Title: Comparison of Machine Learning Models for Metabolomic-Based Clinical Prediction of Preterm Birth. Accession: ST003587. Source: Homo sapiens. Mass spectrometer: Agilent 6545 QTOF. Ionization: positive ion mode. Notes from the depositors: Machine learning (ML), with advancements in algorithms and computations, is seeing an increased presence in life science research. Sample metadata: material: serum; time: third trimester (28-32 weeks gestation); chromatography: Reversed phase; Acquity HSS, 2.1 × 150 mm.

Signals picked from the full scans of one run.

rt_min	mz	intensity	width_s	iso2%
1.29	124.508	5.7e2	7	-
1.29	305.119	5.3e2	7	-
1.29	174.991	2.0e3	9	-
1.29	168.063	1.4e3	17	-
1.29	261.093	1.3e3	8	-
1.29	233.981	7.3e2	7	-
1.29	298.181	7.1e2	4	-
1.30	143.032	1.1e3	9	-
1.30	307.185	7.9e2	4	-
1.30	226.044	7.8e2	6	-
1.30	242.101	7.6e2	6	-
1.30	159.063	1.4e3	7	-
1.30	197.089	7.6e2	6	-
1.30	205.028	6.2e2	8	-
1.31	245.099	2.0e3	8	-
1.31	268.139	1.0e3	4	-
1.31	242.138	7.5e2	6	-
1.31	115.075	5.6e2	8	-
1.32	229.067	3.0e3	7	-
1.32	193.974	8.5e2	6	-
1.32	162.017	8.3e2	8	-
1.32	235.997	7.1e2	8	-
1.33	110.975	9.5e2	10	-
1.33	240.999	5.6e2	9	-
1.34	154.084	1.4e3	9	-
1.34	176.030	1.2e3	8	-
1.34	142.938	5.8e2	7	-
1.34	221.032	4.0e3	10	-
1.34	213.036	2.1e3	6	-
1.34	176.065	1.2e3	6	-
1.34	164.920	7.1e2	8	-
1.34	327.190	6.1e2	8	-
1.35	244.993	1.9e3	13	-
1.35	111.020	7.0e2	7	-
1.35	234.999	6.9e2	7	-
1.35	170.012	1.4e3	9	-
1.36	201.073	1.2e3	14	-
1.36	333.045	7.2e2	6	-
1.36	216.051	7.0e2	10	-
1.36	357.006	5.8e2	6	-
1.37	313.079	1.3e3	7	-
1.37	244.080	5.3e2	15	-
1.38	337.040	1.1e3	12	-
1.39	228.083	1.2e3	16	-
1.40	259.024	8.8e2	12	-
1.40	131.929	5.6e2	15	-
1.41	85.498	5.4e2	10	-
1.43	238.012	6.7e2	15	-
1.44	112.530	1.4e3	14	-
1.44	81.009	5.4e2	15	-
1.44	104.039	5.3e2	10	-
1.44	103.023	1.2e3	12	-
1.44	114.025	5.5e2	16	-
1.45	191.971	6.4e2	10	-
1.47	141.958	4.1e3	91	-
1.47	192.979	2.2e3	14	-
1.47	269.053	2.0e3	11	-
1.47	188.000	9.7e2	15	-
1.48	86.517	2.4e3	11	-
1.48	117.054	7.7e2	7	-
1.48	158.051	7.6e2	6	-
1.49	286.044	8.3e2	11	-
1.49	97.969	8.0e2	13	-
1.49	112.990	1.0e3	15	-
1.49	94.504	1.0e3	14	-
1.49	172.060	7.2e2	12	-
1.50	66.004	1.7e3	16	-
1.50	182.984	1.2e3	12	-
1.50	88.932	8.8e2	14	-
1.51	72.937	1.6e3	18	-
1.51	137.019	8.3e2	13	-
1.53	224.127	5.6e2	12	-
1.53	159.027	5.7e2	4	-
1.54	241.153	6.0e2	7	-
1.54	175.059	5.9e2	6	-
1.54	215.089	3.0e3	8	-
1.55	249.028	9.5e2	6	-
1.55	327.190	7.1e2	11	-
1.55	176.029	7.0e2	7	-
1.55	162.998	6.6e2	5	-
1.55	258.132	5.2e2	21	-
1.56	243.083	3.2e3	12	-
1.57	216.054	1.1e3	8	-
1.57	250.105	9.5e2	5	-
1.57	316.135	2.7e3	7	-
1.58	280.091	1.8e3	7	-
1.59	154.084	2.7e3	6	-
1.59	232.025	5.7e2	9	-
1.59	285.177	7.4e2	3	-
1.59	191.023	7.3e2	7	-
1.59	393.189	6.1e2	5	-
1.60	282.190	7.4e2	5	-
1.60	339.095	5.7e2	4	-
1.60	366.141	5.2e2	6	-
1.61	100.075	5.8e2	14	-
1.62	109.076	1.4e3	5	-
1.62	262.095	1.1e3	8	-
1.62	86.060	1.0e3	6	-
1.62	312.119	7.5e2	6	-
1.63	261.093	2.1e3	10	-
1.64	108.042	4.2e3	7	-
1.64	128.070	2.7e3	6	-
1.64	102.127	1.1e3	7	-
1.64	254.109	6.7e2	6	-
1.65	232.129	2.3e3	7	-
1.65	163.047	1.4e3	7	-
1.66	260.112	7.5e2	6	-
1.66	98.059	5.8e2	7	-
1.66	234.133	6.2e2	10	-
1.67	138.053	1.4e3	8	-
1.69	212.089	3.0e3	6	-
1.69	167.079	1.1e3	13	-
1.69	289.149	2.9e3	7	-
1.70	182.080	1.5e3	9	-
1.70	189.073	3.6e3	12	-
1.70	231.083	2.3e3	19	-
1.71	229.154	3.0e3	8	-
1.72	327.095	1.0e3	6	-
1.72	118.028	5.7e2	11	-
1.72	251.020	7.4e2	6	-
1.72	200.000	5.4e2	6	-
1.73	186.055	5.9e2	6	-
1.74	241.067	1.3e3	7	-
1.74	150.052	2.0e3	11	-
1.75	204.123	2.3e3	6	-
1.75	88.075	1.4e3	5	-
1.75	240.083	8.2e2	11	-
1.76	203.088	1.2e3	7	-
1.76	225.123	9.4e2	6	-
1.77	245.099	1.6e3	10	-
1.77	146.117	9.0e2	5	-
1.77	200.128	6.2e2	7	-
1.77	98.025	7.3e2	5	-
1.78	117.073	6.4e2	5	-
1.78	185.078	2.2e3	6	-
1.78	162.036	1.6e3	5	-
1.78	165.063	8.5e2	6	-
1.80	184.058	1.3e3	9	-
1.80	323.063	6.1e2	5	-
1.80	175.059	2.7e3	5	-
1.80	237.034	1.9e3	5	-
1.81	152.068	2.0e3	17	-
1.81	197.078	5.8e2	6	-
1.81	190.045	9.8e2	12	-
1.82	113.963	4.0e3	55	-
1.82	189.008	3.3e3	10	-
1.82	133.051	2.5e3	5	-
1.82	107.541	8.8e2	5	-
1.82	395.058	5.9e2	3	-
1.82	166.048	5.6e2	11	-
1.82	56.964	5.4e2	8	-
1.82	131.001	2.5e3	8	-
1.82	361.077	8.5e2	6	-
1.82	269.029	8.1e2	4	-
1.82	170.078	7.4e2	7	-
1.82	181.989	6.7e2	5	-
1.82	69.033	6.5e2	6	-
1.83	124.990	3.5e3	5	-
1.83	155.068	1.9e3	5	-
1.83	219.053	1.1e3	5	-
1.83	184.028	9.3e2	11	-
1.83	275.046	7.7e2	4	-
1.83	179.079	7.2e2	8	-
1.83	169.056	1.2e3	5	-
1.83	166.017	8.2e2	5	-
1.83	247.048	7.3e2	4	-
1.83	87.028	6.1e2	5	-
1.84	193.997	1.6e3	54	-
1.84	109.023	8.8e2	4	-
1.84	97.991	8.5e2	6	-
1.85	236.050	6.9e2	8	-
1.86	190.107	7.6e2	8	-
1.87	203.138	4.2e3	5	-
1.87	227.052	1.0e3	13	-
1.88	141.049	1.0e3	5	-
1.88	303.035	5.9e2	11	-
1.89	151.096	3.9e3	6	-
1.89	189.051	1.0e3	6	-
1.89	252.038	8.8e2	7	-
1.90	293.089	1.3e3	7	-
1.90	168.123	7.9e2	7	-
1.91	284.110	6.5e2	22	-
1.91	89.060	5.4e2	6	-
1.93	143.067	3.5e3	6	-
1.93	217.097	1.5e3	8	-
1.94	259.078	2.3e3	6	-
1.94	255.083	1.3e3	10	-
1.94	157.047	1.1e3	6	-
1.94	176.127	6.1e2	7	-
1.95	137.998	1.8e3	6	-
1.95	275.109	1.7e3	7	-
1.96	210.073	1.7e3	6	-
1.96	269.113	6.5e2	6	-
1.96	223.105	2.5e3	6	-
1.96	293.146	1.6e3	6	-
1.96	202.107	5.8e2	6	-
1.97	90.091	1.7e3	10	-
1.97	147.002	3.3e3	8	-
1.97	171.020	2.4e3	5	-
1.97	196.094	6.7e2	7	-
